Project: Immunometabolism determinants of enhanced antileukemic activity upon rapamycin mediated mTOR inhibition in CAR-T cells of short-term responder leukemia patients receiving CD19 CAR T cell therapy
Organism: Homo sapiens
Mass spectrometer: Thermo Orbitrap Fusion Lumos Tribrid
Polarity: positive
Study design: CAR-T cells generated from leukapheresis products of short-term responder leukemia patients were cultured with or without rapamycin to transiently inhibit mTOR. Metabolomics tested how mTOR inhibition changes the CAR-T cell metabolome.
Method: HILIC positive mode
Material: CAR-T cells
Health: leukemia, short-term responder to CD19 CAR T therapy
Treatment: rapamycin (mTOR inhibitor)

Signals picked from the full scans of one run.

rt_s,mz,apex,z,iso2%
190,123.964,6.8e5,-,-
190,268.923,3.1e5,-,-
190,160.060,1.8e5,-,-
190,268.998,1.2e5,-,-
190,102.124,2.9e5,-,-
190,175.087,1.2e5,-,-
191,786.599,4.0e5,-,-
191,254.024,2.0e5,-,-
192,144.989,3.1e5,-,-
193,211.997,1.3e5,-,-
193,746.604,1.1e5,-,-
193,125.060,1.2e5,-,-
194,121.966,1.2e6,-,-
194,271.014,8.0e5,-,-
194,144.989,3.6e5,-,-
194,81.045,7.4e5,-,-
194,86.060,1.4e5,-,-
194,87.092,1.2e5,-,-
195,100.076,7.4e5,-,-
195,250.025,6.3e5,-,-
195,356.069,1.9e5,-,-
195,102.121,1.4e5,-,-
196,148.097,6.1e5,-,-
196,274.274,3.4e5,-,-
196,280.191,1.2e5,-,-
196,141.091,1.4e5,-,-
196,167.107,1.2e5,-,-
197,774.600,1.1e5,-,-
198,760.583,1.0e6,1,-
198,647.458,8.6e5,1,-
198,193.163,4.4e5,-,-
198,97.065,4.1e5,-,-
198,355.063,3.1e5,-,-
198,270.279,1.2e5,-,-
198,629.195,1.3e5,-,-
199,487.014,1.1e5,-,-
200,118.123,3.0e5,-,-
200,758.568,1.4e5,-,-
200,392.228,1.4e5,-,-
200,139.050,1.4e5,-,-
200,496.421,1.2e5,-,-
200,763.602,1.1e5,-,-
202,295.210,1.2e5,-,-
203,383.174,4.1e5,1,-
203,211.993,3.9e5,-,-
203,102.134,1.5e5,-,-
203,110.131,1.4e5,-,-
203,167.093,1.2e5,-,-
203,145.076,2.2e5,-,-
203,258.279,1.5e5,-,-
203,172.133,1.1e5,-,-
204,531.407,1.8e5,-,-
204,231.124,1.6e5,-,-
205,81.045,6.8e5,-,-
207,268.998,1.2e5,-,-
207,81.045,7.6e5,-,-
207,102.124,3.0e5,-,-
207,762.597,2.6e5,-,-
207,102.134,1.7e5,-,-
207,254.175,1.2e5,-,-
208,808.547,1.5e5,-,-
209,210.112,1.2e5,-,-
209,570.457,1.2e5,-,-
210,194.118,1.3e5,-,-
210,380.337,1.2e5,-,-
210,210.160,1.1e5,-,-
210,654.553,1.1e5,-,-
211,786.563,2.1e5,-,-
211,337.143,1.7e5,-,-
211,218.092,6.0e5,1,-
211,507.300,1.1e5,-,-
213,266.925,3.1e5,-,-
213,653.550,2.3e5,-,-
213,72.081,1.3e5,-,-
214,123.964,6.5e5,-,-
214,185.959,3.9e5,-,-
214,233.915,3.8e5,-,-
214,235.913,3.1e5,-,-
214,104.992,2.7e5,-,-
214,187.957,2.0e5,-,-
214,164.007,1.3e5,-,-
214,97.076,5.9e5,-,-
214,734.568,5.2e5,-,-
214,153.139,1.3e5,-,-
215,184.108,1.3e5,-,-
216,81.045,7.4e5,-,-
216,103.134,1.3e5,-,-
218,193.006,1.9e5,-,-
218,457.213,1.2e5,-,-
218,649.465,1.2e5,-,-
219,810.562,1.6e5,-,-
219,512.415,1.2e5,-,-
219,81.045,7.7e5,-,-
219,200.128,1.5e5,-,-
220,130.159,1.2e6,-,-
220,125.071,3.7e5,-,-
220,815.695,1.8e5,-,-
220,211.083,1.1e5,-,-
221,139.123,8.0e5,-,-
221,346.132,1.6e5,-,-
221,230.248,1.5e5,-,-
221,655.565,1.5e5,-,-
221,241.144,1.1e5,-,-
223,146.989,1.1e5,-,-
223,102.121,1.5e5,-,-
224,100.076,6.8e5,-,-
224,102.123,2.4e5,-,-
224,121.966,1.3e6,-,-
224,102.131,6.8e5,-,-
224,144.988,4.2e5,-,-
224,144.989,3.4e5,-,-
224,141.066,2.3e5,-,-
224,764.570,1.4e5,-,-
224,74.098,1.2e5,-,-
226,81.045,8.0e5,-,-
226,449.149,3.2e5,-,-
226,112.051,5.1e5,-,-
227,268.999,1.4e5,-,-
227,103.134,1.1e5,-,-
227,121.966,1.3e6,-,-
227,103.955,1.1e6,-,-
228,139.123,7.4e5,-,-
228,629.549,3.9e5,-,-
228,466.175,2.6e5,-,-
228,282.279,1.2e5,-,-
229,107.068,1.4e5,-,-
229,321.315,1.2e5,-,-
229,333.335,1.2e5,-,-
230,162.969,1.4e5,-,-
231,762.563,6.6e5,-,-
231,100.076,7.5e5,-,-
231,398.239,1.4e5,-,-
231,649.465,1.1e5,-,-
232,102.131,5.4e5,-,-
232,244.264,1.6e5,-,-
232,348.202,1.2e5,-,-
233,81.045,7.2e5,-,-
233,781.578,1.6e5,-,-
233,169.097,1.3e5,-,-
233,310.919,1.1e5,-,-
234,139.123,7.6e5,-,-
234,144.989,3.3e5,-,-
234,268.923,2.8e5,-,-
234,148.060,1.7e5,-,-
234,144.987,3.0e5,-,-
236,254.024,1.2e5,-,-
236,137.079,9.4e5,1,-
236,251.078,1.5e5,-,-
236,137.046,1.4e5,-,-
238,203.995,1.2e5,-,-
239,237.112,1.2e5,-,-
240,102.131,6.1e5,-,-
240,144.992,1.3e5,-,-
240,866.553,1.2e5,-,-
240,780.575,3.1e5,-,-
242,139.123,8.4e5,-,-
243,763.567,3.2e5,-,-
243,254.024,1.5e5,-,-
244,102.131,5.1e5,-,-
244,429.089,1.4e5,-,-
245,284.331,1.3e5,-,-
246,130.159,9.6e5,-,-
246,814.686,2.8e5,-,-
246,214.988,1.8e5,-,-
246,378.212,1.4e5,-,-
246,577.519,1.4e5,-,-
246,214.144,1.2e5,-,-
246,193.134,1.2e5,-,-
246,218.212,1.1e5,-,-
247,81.045,7.5e5,-,-
247,244.227,1.2e5,-,-
247,778.574,1.1e5,-,-
247,119.068,4.9e5,-,-
247,230.175,1.2e5,-,-
248,97.076,6.3e5,-,-
248,84.044,1.2e5,-,-
249,139.123,8.4e5,-,-
249,81.045,7.6e5,-,-
249,530.287,1.9e5,-,-
249,87.044,1.1e5,-,-
250,150.091,1.2e5,-,-
250,137.079,9.7e5,-,-
250,144.990,2.4e5,-,-
251,123.080,6.5e5,-,-
251,74.098,1.3e5,-,-
251,167.107,1.2e5,-,-
251,102.123,2.2e5,-,-
251,102.134,1.6e5,-,-
251,610.184,1.2e5,-,-
252,121.966,1.3e6,-,-
252,655.565,1.2e5,-,-
253,102.131,5.3e5,-,-
254,81.045,6.5e5,-,-
255,102.131,6.4e5,-,-
255,97.076,6.1e5,-,-
256,186.993,1.3e5,-,-
257,121.966,1.2e6,-,-
257,123.964,6.7e5,-,-
257,144.989,4.0e5,-,-
257,144.988,3.7e5,-,-
257,147.055,1.4e5,-,-
257,105.954,6.1e5,-,-
258,451.165,1.7e5,-,-
259,81.045,7.3e5,-,-
259,627.534,6.2e5,1,-
259,198.185,1.2e5,-,-
259,97.076,7.3e5,-,-
259,102.132,5.4e5,-,-
259,102.134,2.0e5,-,-
259,274.165,1.2e5,-,-
260,100.076,7.0e5,-,-
260,432.280,1.2e5,-,-
261,139.123,7.8e5,-,-
261,102.124,2.6e5,-,-
261,127.123,1.2e5,-,-
261,107.069,1.1e5,-,-
261,364.142,2.1e5,-,-
262,270.145,1.5e5,-,-
264,81.045,6.6e5,-,-
266,144.989,3.2e5,-,-
266,165.102,1.2e5,-,-
267,121.966,1.4e6,-,-
268,81.045,6.8e5,-,-
268,237.112,1.1e5,-,-
269,787.667,1.4e5,-,-
269,193.122,1.2e5,-,-
270,102.124,3.2e5,-,-
271,81.045,7.4e5,-,-
271,127.087,8.4e5,1,-
271,113.071,5.3e5,-,-
271,254.024,1.4e5,-,-
272,152.057,1.5e5,-,-
273,144.989,2.3e5,-,-
273,123.092,1.4e5,-,-
273,212.128,1.3e5,-,-
273,163.123,1.1e5,-,-
275,121.966,1.3e6,-,-
275,154.086,1.1e5,-,-
276,268.998,1.4e5,-,-
276,179.107,1.4e5,-,-
277,102.124,3.3e5,-,-
277,703.214,1.1e5,-,-
277,127.087,8.1e5,-,-
277,280.191,1.1e5,-,-
278,270.279,1.1e5,-,-
279,81.045,7.4e5,-,-
279,426.394,1.1e5,-,-
279,121.966,9.6e5,-,-
279,293.175,1.5e5,-,-
279,284.331,1.2e5,-,-
280,282.279,3.3e5,-,-
280,154.123,1.2e5,-,-
280,512.415,1.2e5,-,-
280,348.201,1.2e5,-,-
281,105.954,6.1e5,-,-
282,408.223,1.4e5,-,-
283,300.290,2.6e5,-,-
284,144.988,3.0e5,-,-
286,854.568,1.3e5,-,-
286,886.629,1.2e5,-,-
286,129.066,6.5e5,-,-
286,144.975,2.7e5,-,-
287,192.159,1.7e5,-,-
287,139.123,8.1e5,-,-
288,136.062,7.0e5,-,-
288,107.049,4.0e5,-,-
289,100.076,7.0e5,-,-
289,102.055,1.4e5,-,-
289,792.589,7.7e5,-,-
289,143.082,1.8e5,-,-
289,274.955,1.3e5,-,-
290,791.577,2.6e5,-,-
290,168.102,1.2e5,-,-
290,127.087,5.8e5,-,-
291,858.599,4.2e5,1,-
291,144.989,2.2e5,-,-
291,169.097,1.1e5,-,-
291,790.574,4.1e5,-,-
291,793.593,3.7e5,-,-
291,860.614,2.4e5,-,-
291,864.646,1.7e5,1,-
291,155.107,1.1e5,-,-
292,121.966,1.3e6,-,-
292,824.652,1.6e5,-,-
292,103.134,1.5e5,-,-
292,238.192,1.4e5,-,-
294,129.066,8.3e5,-,-
294,81.045,7.9e5,-,-
294,732.610,1.3e5,-,-
295,139.123,8.1e5,-,-
295,856.584,2.3e5,1,-
295,82.053,1.2e5,-,-
296,731.606,1.8e5,-,-
296,321.315,1.3e5,-,-
296,153.102,1.2e5,-,-
296,146.154,1.2e5,-,-
296,129.066,8.5e5,-,-
296,86.060,4.2e5,-,-
297,820.620,3.0e5,-,-
297,861.618,1.6e5,-,-
297,218.212,1.1e5,-,-
297,818.605,2.9e5,1,-
297,830.569,2.4e5,1,-
297,262.192,1.3e5,-,-
299,822.636,2.3e5,1,-
299,706.592,1.4e5,-,-
299,837.619,1.3e6,-,-
299,121.966,1.1e6,-,-
299,100.076,7.5e5,-,-
299,862.630,1.6e5,-,-
300,102.125,3.3e5,-,-
300,102.134,1.8e5,-,-
300,821.624,1.5e5,-,-
301,111.055,4.4e5,-,-
301,473.264,1.2e5,-,-
302,832.584,1.1e6,1,-
302,496.421,1.3e5,-,-
302,796.620,1.2e6,1,-
302,804.590,1.8e5,1,-
302,570.457,1.3e5,-,-
303,121.966,1.3e6,-,-
303,86.060,5.8e5,-,-
303,144.985,3.7e5,-,-
303,165.139,1.6e5,-,-
303,162.969,1.1e5,-,-
304,798.633,2.2e5,-,-
304,144.989,4.9e5,-,-
305,100.076,7.6e5,-,-
305,139.123,6.9e5,1,-
305,822.599,2.9e5,1,-
305,178.288,2.9e5,-,-
305,152.047,2.0e5,-,-
306,806.607,1.8e5,-,-
306,242.284,1.6e5,-,-
306,540.447,1.1e5,-,-
306,838.629,1.2e6,1,-
306,90.066,4.0e5,-,-
306,90.178,1.9e5,-,-
306,203.220,1.8e5,-,-
306,360.362,1.7e5,-,-
306,782.604,1.5e5,1,-
306,90.180,1.3e5,-,-
306,304.300,1.1e5,-,-
307,90.068,2.2e5,-,-
307,268.998,1.3e5,-,-
307,820.583,1.3e5,-,-
307,181.033,1.3e5,-,-
307,114.066,7.5e5,-,-
307,101.071,1.2e5,-,-
308,218.154,1.4e5,-,-
308,113.107,1.2e5,-,-
308,121.966,1.1e6,-,-
308,402.358,1.1e5,-,-
309,125.096,1.1e5,-,-
309,254.175,1.5e5,-,-
309,825.619,1.4e5,-,-
309,183.102,1.1e5,-,-
310,139.123,8.9e5,-,-
310,81.045,7.7e5,-,-
310,103.134,1.9e5,-,-
310,293.175,1.3e5,-,-
310,284.331,1.3e5,-,-
310,373.098,1.1e5,-,-
311,796.584,9.2e5,-,-
311,111.055,4.7e5,-,-
311,840.642,2.9e5,-,-
311,89.843,1.6e5,-,-
311,570.458,1.3e5,-,-
311,89.844,1.2e5,-,-
311,72.081,1.2e5,-,-
311,115.123,2.7e5,-,-
311,824.615,2.4e5,-,-
311,134.096,1.9e5,-,-
311,795.571,1.3e5,-,-
311,292.191,1.2e5,-,-
311,123.092,1.2e5,-,-
311,765.563,1.1e5,-,-
312,774.543,1.1e6,1,-
312,842.661,1.6e5,-,-
314,781.593,6.1e5,-,-
314,110.060,1.2e5,-,-
314,787.668,1.2e5,-,-
314,181.033,1.1e5,-,-
314,841.647,1.4e5,-,-
314,105.070,1.2e5,-,-
315,86.060,8.9e5,-,-
315,144.988,2.8e5,-,-
315,157.133,1.2e5,-,-
316,769.593,1.1e6,-,-
316,744.590,7.9e5,-,-
316,797.588,4.3e5,-,-
316,74.098,2.9e5,-,-
316,762.544,2.2e5,1,-
316,81.070,1.4e5,-,-
316,83.618,1.3e5,-,-
316,205.170,1.2e5,-,-
316,473.265,1.2e5,-,-
316,611.539,4.5e5,1,-
316,530.288,2.2e5,-,-
316,121.101,2.1e5,-,-
